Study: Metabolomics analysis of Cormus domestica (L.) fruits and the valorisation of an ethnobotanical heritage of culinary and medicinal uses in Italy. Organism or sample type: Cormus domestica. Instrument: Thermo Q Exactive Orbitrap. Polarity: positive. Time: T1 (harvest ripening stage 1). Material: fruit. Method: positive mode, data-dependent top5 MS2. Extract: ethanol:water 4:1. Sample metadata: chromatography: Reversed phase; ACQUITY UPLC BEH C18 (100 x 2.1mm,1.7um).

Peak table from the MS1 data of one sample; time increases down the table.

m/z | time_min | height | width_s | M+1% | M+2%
99.960 | 13.10 | 7.8e5 | 11 | - | -
292.916 | 13.10 | 6.9e5 | 10 | - | -
254.933 | 13.10 | 6.7e5 | 13 | - | -
146.003 | 13.10 | 6.5e5 | 13 | - | -
464.791 | 13.10 | 6.2e5 | 8 | - | -
212.935 | 13.10 | 6.2e5 | 9 | - | -
97.951 | 13.10 | 5.4e5 | 8 | - | -
130.987 | 13.12 | 6.3e6 | 8 | - | -
202.970 | 13.12 | 4.0e6 | 11 | 14 | 65
205.005 | 13.12 | 4.0e6 | 11 | - | -
192.008 | 13.12 | 4.0e6 | 11 | - | -
168.947 | 13.12 | 2.5e6 | 13 | - | -
177.977 | 13.12 | 2.4e6 | 12 | - | -
199.011 | 13.12 | 2.4e6 | 15 | - | -
118.964 | 13.12 | 2.0e6 | 14 | - | -
127.964 | 13.12 | 1.5e6 | 16 | - | -
170.978 | 13.12 | 1.2e6 | 14 | - | -
174.968 | 13.12 | 1.1e6 | 9 | - | -
320.905 | 13.12 | 1.1e6 | 11 | - | -
322.904 | 13.12 | 9.6e5 | 9 | - | -
428.830 | 13.12 | 9.0e5 | 8 | - | -
705.497 | 13.12 | 8.0e5 | 5 | - | -
169.960 | 13.12 | 7.9e5 | 11 | - | -
112.922 | 13.12 | 7.8e5 | 11 | - | -
180.909 | 13.12 | 7.5e5 | 14 | - | -
170.096 | 13.12 | 6.7e5 | 63 | - | -
364.861 | 13.12 | 6.6e5 | 10 | - | -
148.974 | 13.12 | 6.2e5 | 8 | - | -
316.859 | 13.12 | 6.0e5 | 5 | - | -
394.807 | 13.12 | 5.6e5 | 5 | - | -
318.856 | 13.12 | 5.5e5 | 4 | - | -
317.912 | 13.12 | 5.3e5 | 9 | - | -
155.029 | 13.13 | 5.5e6 | 8 | - | -
296.874 | 13.13 | 3.6e6 | 10 | - | -
638.571 | 13.13 | 2.7e6 | 4 | 33 | -
149.018 | 13.13 | 1.8e6 | 5 | - | -
209.000 | 13.13 | 1.7e6 | 11 | - | -
167.963 | 13.13 | 1.5e6 | 12 | - | -
170.944 | 13.13 | 1.4e6 | 12 | - | -
146.948 | 13.13 | 1.3e6 | 12 | - | -
